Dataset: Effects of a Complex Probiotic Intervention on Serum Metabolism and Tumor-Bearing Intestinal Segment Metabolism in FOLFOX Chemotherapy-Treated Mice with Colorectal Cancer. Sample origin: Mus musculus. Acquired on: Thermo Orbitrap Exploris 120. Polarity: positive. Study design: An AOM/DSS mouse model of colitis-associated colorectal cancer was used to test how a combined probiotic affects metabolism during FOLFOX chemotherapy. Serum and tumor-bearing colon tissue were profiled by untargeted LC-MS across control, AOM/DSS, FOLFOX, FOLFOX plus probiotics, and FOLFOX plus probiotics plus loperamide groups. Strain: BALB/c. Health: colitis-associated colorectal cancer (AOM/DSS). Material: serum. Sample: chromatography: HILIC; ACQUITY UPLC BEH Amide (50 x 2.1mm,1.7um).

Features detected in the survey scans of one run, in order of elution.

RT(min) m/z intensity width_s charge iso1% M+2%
2.65 209.092 3.4e5 6 - - -
2.65 222.183 3.4e5 3 - - -
2.65 167.048 2.7e5 4 - - -
2.65 202.107 1.2e5 3 - - -
2.65 476.277 7.1e4 8 - - -
2.65 184.097 7.0e4 3 - - -
2.65 234.027 6.6e4 3 - - -
2.66 273.121 2.7e6 3 1 11 -
2.66 261.181 1.8e6 3 1 11 -
2.66 266.203 1.5e6 3 1 10 -
2.66 244.221 1.5e6 3 1 11 -
2.66 283.163 8.2e5 3 - - -
2.66 216.054 6.8e5 3 - - -
2.66 619.287 2.6e5 4 - - -
2.66 165.098 1.7e5 3 - - -
2.66 282.177 1.7e5 3 - - -
2.66 200.077 1.7e5 3 - - -
2.66 182.058 1.5e5 3 - - -
2.66 319.197 9.9e4 3 - - -
2.66 246.181 9.4e4 3 - - -
2.66 192.065 8.6e4 6 - - -
2.67 181.028 1.1e6 16 - - -
2.67 104.112 8.1e5 8 - - -
2.67 104.114 4.8e5 7 - - -
2.67 247.176 4.6e5 3 1 14 -
2.67 338.150 3.8e5 4 1 23 -
2.67 202.155 2.5e5 3 - - -
2.67 292.198 2.4e5 4 - - -
2.67 149.125 2.1e5 3 - - -
2.67 289.198 2.0e5 3 - - -
2.67 234.127 1.6e5 3 - - -
2.67 459.250 1.3e5 10 1 29 -
2.67 337.187 1.1e5 4 - - -
2.67 307.122 9.1e4 3 - - -
2.67 172.119 8.8e4 3 - - -
2.67 126.136 6.6e4 3 - - -
2.69 176.139 7.8e5 5 1 7 -
2.69 244.177 3.0e5 4 - - -
2.69 435.250 1.6e5 8 - - -
2.69 452.277 1.2e5 9 - - -
2.69 307.176 1.2e5 3 - - -
2.69 308.160 8.8e4 3 - - -
2.70 456.332 2.9e6 2 1 25 -
2.70 202.119 1.4e6 6 1 8 -
2.70 417.240 2.1e5 8 1 25 -
2.70 180.978 1.5e5 8 - - -
2.70 200.997 1.3e5 16 - - -
2.70 206.150 1.2e5 8 - - -
2.70 273.135 1.0e5 4 - - -
2.70 174.112 6.6e4 4 - - -
2.71 117.048 1.1e6 10 - - -
2.71 183.062 4.0e5 4 - - -
2.71 199.001 3.4e5 16 - - -
2.71 213.063 2.8e5 6 - - -
2.71 229.037 2.7e5 4 - - -
2.71 152.079 1.9e5 5 - - -
2.71 221.018 1.5e5 4 - - -
2.71 85.076 1.4e5 10 - - -
2.71 349.166 1.3e5 7 1 29 -
2.71 159.113 1.3e5 12 - - -
2.71 205.044 1.0e5 4 - - -
2.71 192.089 9.5e4 6 - - -
2.71 170.129 9.1e4 11 - - -
2.71 236.074 9.0e4 6 - - -
2.71 393.240 6.9e4 5 - - -
2.71 457.233 5.9e4 9 - - -
2.71 182.075 5.9e4 4 - - -
2.71 176.983 5.9e4 22 - - -
2.71 293.078 5.8e4 7 - - -
2.72 178.086 1.3e6 3 1 10 -
2.72 230.070 5.6e5 5 - - -
2.72 342.170 4.5e5 3 - - -
2.72 301.143 2.3e5 3 - - -
2.72 158.081 2.3e5 3 - - -
2.72 86.100 2.1e5 4 - - -
2.72 86.099 2.1e5 4 - - -
2.72 116.107 2.0e5 4 - - -
2.72 86.093 1.8e5 4 - - -
2.72 252.102 1.6e5 4 - - -
2.72 271.096 1.4e5 10 - - -
2.72 176.066 1.4e5 9 - - -
2.72 252.052 1.3e5 5 - - -
2.72 131.082 1.2e5 6 - - -
2.72 337.142 1.2e5 3 - - -
2.72 416.261 9.4e4 4 - - -
2.72 566.345 8.6e4 6 - - -
2.72 243.053 7.6e4 4 - - -
2.72 248.081 6.5e4 3 - - -
2.72 195.122 5.6e4 8 - - -
2.72 217.106 5.5e4 5 - - -
2.72 244.118 5.4e4 4 - - -
2.73 130.086 2.7e6 10 1 7 18
2.73 87.100 1.7e6 4 - - -
2.73 98.975 4.4e5 24 - - -
2.73 223.108 3.1e5 4 - - -
2.73 223.084 2.7e5 6 - - -
2.73 214.092 2.4e5 5 - - -
2.73 86.100 2.1e5 3 - - -
2.73 248.043 2.0e5 4 - - -
2.73 276.048 1.2e5 5 - - -
2.73 80.049 1.0e5 6 - - -
2.73 312.155 9.3e4 4 - - -
2.73 260.053 8.7e4 4 - - -
2.73 229.086 8.2e4 3 - - -
2.73 175.985 6.3e4 8 - - -
2.73 288.253 6.1e4 3 - - -
2.74 140.002 2.3e6 18 1 5 -
2.74 152.071 8.8e5 4 - - -
2.74 165.051 7.5e5 18 1 12 -
2.74 150.112 7.2e5 3 - - -
2.74 158.012 6.0e5 32 - - -
2.74 108.056 5.9e5 14 - - -
2.74 411.050 5.3e5 3 - - -
2.74 394.114 4.8e5 4 - - -
2.74 427.024 4.0e5 3 - - -
2.74 268.129 3.2e5 3 - - -
2.74 142.035 2.9e5 18 - - -
2.74 193.097 2.6e5 8 - - -
2.74 124.024 2.2e5 16 - - -
2.74 199.999 2.1e5 37 - - -
2.74 323.000 1.9e5 4 - - -
2.74 97.040 1.3e5 16 - - -
2.74 158.972 1.3e5 14 - - -
2.74 116.986 1.0e5 12 - - -
2.74 228.010 9.9e4 3 - - -
2.74 225.207 7.9e4 13 - - -
2.74 172.097 6.5e4 5 - - -
2.74 186.112 6.5e4 3 - - -
2.74 243.134 6.4e4 3 - - -
2.74 148.039 5.5e4 4 - - -
2.76 72.081 7.6e5 6 - - -
2.76 276.181 5.9e5 2 - - -
2.76 113.071 5.1e5 12 - - -
2.76 533.152 3.6e5 3 - - -
2.76 177.135 3.5e5 3 - - -
2.76 365.047 2.8e5 3 - - -
2.76 274.274 2.7e5 20 - - -
2.76 129.066 2.4e5 18 - - -
2.76 110.071 2.2e5 16 - - -
2.76 169.076 2.2e5 14 - - -
2.76 192.113 1.8e5 7 - - -
2.76 144.113 1.8e5 18 - - -
2.76 243.984 1.6e5 3 - - -
2.76 163.050 1.4e5 18 - - -
2.76 260.176 1.2e5 3 - - -
2.76 81.045 1.2e5 18 - - -
2.76 610.054 1.2e5 3 - - -
2.76 126.066 1.0e5 17 - - -
2.76 206.093 1.0e5 10 - - -
2.76 350.112 8.6e4 10 - - -
2.76 75.055 7.7e4 4 - - -
2.76 171.092 7.1e4 8 - - -
2.76 212.080 6.2e4 6 - - -
2.76 137.107 6.2e4 5 - - -
2.77 191.082 2.6e6 7 1 9 -
2.77 253.116 1.7e6 3 - - -
2.77 161.071 1.2e6 4 - - -
2.77 191.105 1.2e6 5 1 10 -
2.77 70.065 8.7e5 14 1 7 -
2.77 89.071 7.5e5 11 - - -
2.77 269.090 6.1e5 3 - - -
2.77 231.134 5.5e5 3 - - -
2.77 83.060 4.9e5 20 - - -
2.77 174.079 4.9e5 5 - - -
2.77 221.042 3.8e5 3 - - -
2.77 176.071 3.6e5 11 - - -
2.77 165.066 3.1e5 18 - - -
2.77 260.074 3.0e5 6 - - -
2.77 349.073 3.0e5 3 - - -
2.77 175.086 3.0e5 12 - - -
2.77 517.174 2.9e5 3 - - -
2.77 86.060 2.8e5 3 - - -
2.77 98.071 2.3e5 16 - - -
2.77 261.144 2.2e5 3 - - -
2.77 172.063 2.2e5 5 - - -
2.77 112.062 2.1e5 13 - - -
2.77 145.076 2.0e5 5 - - -
2.77 162.055 1.9e5 7 - - -
2.77 188.082 1.9e5 18 - - -
2.77 249.037 1.9e5 6 - - -
2.77 177.070 1.5e5 6 - - -
2.77 128.082 1.4e5 18 - - -
2.77 332.134 1.3e5 7 - - -
2.77 198.021 1.2e5 4 - - -
2.77 189.135 1.1e5 6 - - -
2.77 87.055 1.0e5 12 - - -
2.77 166.097 9.7e4 9 - - -
2.77 244.144 8.7e4 3 - - -
2.77 429.058 8.7e4 5 - - -
2.77 99.055 8.0e4 7 - - -
2.77 172.087 8.0e4 7 - - -
2.77 288.134 7.4e4 3 - - -
2.77 189.066 7.2e4 9 - - -
2.77 262.119 6.7e4 3 - - -
2.77 122.071 5.5e4 6 - - -
2.78 180.049 2.4e6 5 1 4 -
2.78 230.139 2.4e6 3 - - -
2.78 196.023 1.7e6 4 - - -
2.78 233.063 1.3e6 4 1 7 -
2.78 246.095 1.2e6 3 - - -
2.78 203.081 9.1e5 9 1 11 -
2.78 262.069 2.6e5 3 - - -
2.78 174.055 2.4e5 8 - - -
2.78 112.087 2.3e5 18 - - -
2.78 291.105 1.9e5 3 - - -
2.78 245.066 1.7e5 4 - - -
2.78 150.078 1.7e5 5 - - -
2.78 237.099 1.4e5 8 - - -
2.78 559.117 1.3e5 3 - - -
2.78 548.162 1.3e5 5 - - -
2.78 345.135 1.2e5 14 - - -
2.78 185.071 1.1e5 11 - - -
2.78 304.061 1.1e5 8 - - -
2.78 126.991 1.1e5 10 - - -
2.78 155.118 9.0e4 10 - - -
2.78 216.134 9.0e4 9 - - -
2.78 315.087 8.3e4 7 - - -
2.78 261.040 7.9e4 3 - - -
2.78 183.088 6.4e4 5 - - -
2.78 327.120 6.3e4 6 - - -
2.78 177.007 5.6e4 8 - - -
2.79 224.113 1.9e6 3 - - -
2.79 239.100 1.7e6 3 - - -
2.79 267.095 6.8e5 3 - - -
2.79 255.074 5.3e5 3 - - -
2.79 206.102 5.1e5 4 - - -
2.79 363.090 3.6e5 7 - - -
2.79 283.069 2.7e5 3 - - -
2.79 217.118 2.3e5 3 - - -
2.79 347.150 2.1e5 10 - - -
2.79 585.096 1.7e5 3 - - -
2.79 112.051 1.3e5 14 - - -
2.79 330.098 1.2e5 12 - - -
2.79 188.092 1.1e5 3 - - -
2.79 175.560 1.1e5 3 - - -
2.79 266.173 1.1e5 7 - - -
2.79 245.113 1.0e5 3 - - -
2.79 264.145 9.9e4 3 - - -
2.79 252.157 8.8e4 8 - - -
2.79 360.127 8.2e4 5 - - -
2.79 289.072 8.1e4 5 - - -
2.79 487.034 7.3e4 4 - - -
2.79 100.112 6.3e4 11 - - -
2.79 199.108 5.7e4 8 - - -
2.80 566.143 1.6e6 3 1 31 16
2.80 279.039 1.5e6 7 1 15 -
2.80 220.557 1.4e6 3 - - -
2.80 323.040 9.8e5 3 - - -
2.80 263.061 9.0e5 5 - - -
2.80 278.574 8.5e5 3 - - -
2.80 402.057 6.3e5 3 - - -
2.80 291.564 6.2e5 3 - - -
2.80 492.089 6.1e5 3 - - -
2.80 140.068 6.0e5 5 - - -
2.80 266.036 5.9e5 3 - - -
2.80 116.047 4.8e5 3 - - -
2.80 115.061 3.8e5 3 - - -
2.80 348.078 3.1e5 3 - - -
2.80 300.024 3.0e5 3 - - -
2.80 158.996 2.9e5 5 - - -
2.80 400.569 2.9e5 3 - - -
2.80 98.035 2.8e5 4 - - -
2.80 184.003 2.7e5 5 - - -
2.80 421.078 2.6e5 3 - - -
2.80 292.073 2.5e5 3 - - -
2.80 528.141 2.2e5 3 - - -
2.80 301.061 2.1e5 4 - - -
2.80 364.177 2.0e5 3 - - -
2.80 245.075 1.9e5 3 - - -
2.80 307.062 1.8e5 2 - - -
2.80 143.019 1.7e5 3 - - -
2.80 438.034 1.7e5 4 - - -
2.80 296.021 1.5e5 3 - - -
2.80 342.035 1.5e5 3 - - -
2.80 184.046 1.5e5 5 - - -
2.80 323.083 1.3e5 3 - - -
2.80 142.976 1.1e5 5 - - -
2.80 178.071 1.1e5 3 - - -
2.80 113.046 6.5e4 8 - - -
2.81 462.077 2.4e6 4 1 15 -
2.81 435.058 1.9e6 3 1 15 29
2.81 282.013 1.7e6 4 1 6 -
2.81 383.116 1.5e6 6 1 14 -
2.81 282.087 1.1e6 3 - - -
2.81 384.101 8.2e5 3 2 33 -
2.81 244.058 7.2e5 3 - - -
2.81 419.080 6.0e5 3 - - -
2.81 281.071 5.8e5 3 - - -
2.81 294.068 5.7e5 3 - - -
2.81 191.039 5.4e5 3 - - -
2.81 200.546 4.7e5 4 2 25 -
2.81 446.099 4.7e5 3 - - -
2.81 380.108 4.3e5 3 - - -
2.81 151.039 4.1e5 4 - - -
2.81 587.131 4.0e5 3 - - -
2.81 192.055 3.8e5 3 - - -
2.81 459.102 3.6e5 5 - - -
2.81 399.080 3.1e5 4 - - -
2.81 244.079 2.9e5 12 - - -
2.81 156.042 2.7e5 5 - - -
2.81 245.149 2.4e5 7 - - -
2.81 307.026 2.3e5 7 - - -
2.81 364.055 2.2e5 4 - - -
2.81 265.592 2.0e5 5 - - -
2.81 283.086 1.9e5 3 - - -
2.81 201.052 1.8e5 3 - - -
2.81 615.121 1.6e5 3 - - -
2.81 182.033 1.5e5 7 - - -
2.81 339.060 1.3e5 4 - - -
2.81 439.074 1.2e5 3 - - -
2.81 254.994 1.1e5 3 - - -
2.81 139.531 1.0e5 3 - - -
2.81 187.079 8.5e4 3 - - -
2.81 288.155 8.3e4 5 - - -
2.81 260.139 8.1e4 3 - - -
2.81 265.077 7.7e4 3 - - -
2.82 212.114 3.0e5 3 - - -
2.82 117.102 2.6e5 8 - - -
2.82 286.090 2.5e5 9 1 29 77
2.82 302.064 1.6e5 7 - - -
2.82 544.118 1.4e5 3 - - -
2.82 130.526 1.2e5 3 - - -
2.82 154.026 1.2e5 3 - - -
2.82 229.155 1.1e5 4 - - -
2.82 291.033 9.4e4 5 - - -
2.82 518.323 8.1e4 3 - - -
2.82 265.116 8.0e4 6 - - -
2.82 386.288 6.5e4 4 - - -
2.84 277.089 2.2e6 3 - - -
2.84 259.115 1.3e6 3 - - -
2.84 274.570 1.0e6 3 2 21 -
2.84 552.330 8.6e5 3 - - -
2.84 278.077 8.3e5 4 - - -
2.84 293.064 5.5e5 3 - - -
2.84 359.125 5.1e5 14 - - -
2.84 111.017 5.1e5 7 - - -
2.84 256.095 4.7e5 5 1 16 -
2.84 275.089 3.9e5 3 - - -
2.84 574.313 2.9e5 3 - - -
2.84 294.050 2.7e5 4 - - -
2.84 319.103 2.5e5 4 - - -
2.84 302.085 1.8e5 5 - - -
2.84 230.063 1.4e5 7 - - -
2.84 221.064 1.2e5 10 - - -
2.84 292.127 9.2e4 6 - - -
2.84 457.162 8.9e4 5 - - -
2.85 328.055 9.9e5 3 - - -
2.85 524.096 8.6e5 3 - - -
2.85 262.552 6.8e5 3 - - -
2.85 102.055 4.5e5 7 - - -
2.85 348.134 3.3e5 4 - - -
2.85 103.087 2.2e5 5 - - -
2.85 116.082 1.7e5 5 - - -
2.85 264.062 1.7e5 10 - - -
2.85 202.069 1.5e5 11 - - -
2.85 87.026 1.3e5 5 - - -
2.85 243.074 1.0e5 3 - - -
2.85 318.059 8.8e4 7 - - -
2.86 148.097 1.4e6 3 - - -
2.86 116.071 6.2e5 13 - - -
2.86 246.134 4.7e5 17 - - -
2.86 144.982 3.6e5 13 - - -
2.86 184.073 2.2e5 5 - - -
2.86 97.076 2.1e5 20 - - -
2.86 161.128 1.8e5 13 - - -
2.86 128.071 1.8e5 38 - - -
2.86 297.121 1.7e5 5 - - -
2.87 221.092 1.2e6 7 1 12 -
2.87 239.100 8.5e5 3 - - -
2.87 121.040 6.0e5 3 - - -
2.87 114.066 5.3e5 19 - - -
2.87 140.047 4.2e5 3 - - -
2.87 249.085 3.4e5 4 - - -
2.87 255.074 2.7e5 2 - - -
2.87 265.058 2.5e5 4 - - -
2.87 115.087 2.1e5 13 - - -
2.87 129.102 1.6e5 20 - - -
2.87 138.041 1.3e5 11 - - -
2.87 907.073 1.2e5 3 - - -
2.87 968.583 1.0e5 3 - - -
2.87 75.055 7.6e4 5 - - -
2.88 523.048 2.5e6 3 1 19 16
2.88 751.095 2.0e6 3 - - -
2.88 398.033 1.7e6 3 - - -
2.88 163.978 1.7e6 3 - - -
2.88 376.051 1.7e6 3 - - -
2.88 876.110 1.4e6 3 - - -
2.88 108.011 1.3e6 3 - - -
2.88 120.048 1.3e6 11 - - -
2.88 585.555 7.8e5 3 1 52 -
2.88 648.062 7.7e5 5 1 39 26
2.88 127.021 7.3e5 2 - - -
2.88 156.077 6.8e5 5 - - -
2.88 1018.152 6.4e5 3 - - -
2.88 753.092 6.0e5 3 - - -
2.88 707.562 5.6e5 4 1 64 22
2.88 1023.105 5.4e5 3 1 39 31
2.88 593.539 5.1e5 4 1 59 -
2.88 878.107 4.9e5 3 - - -
2.88 84.081 4.6e5 16 - - -
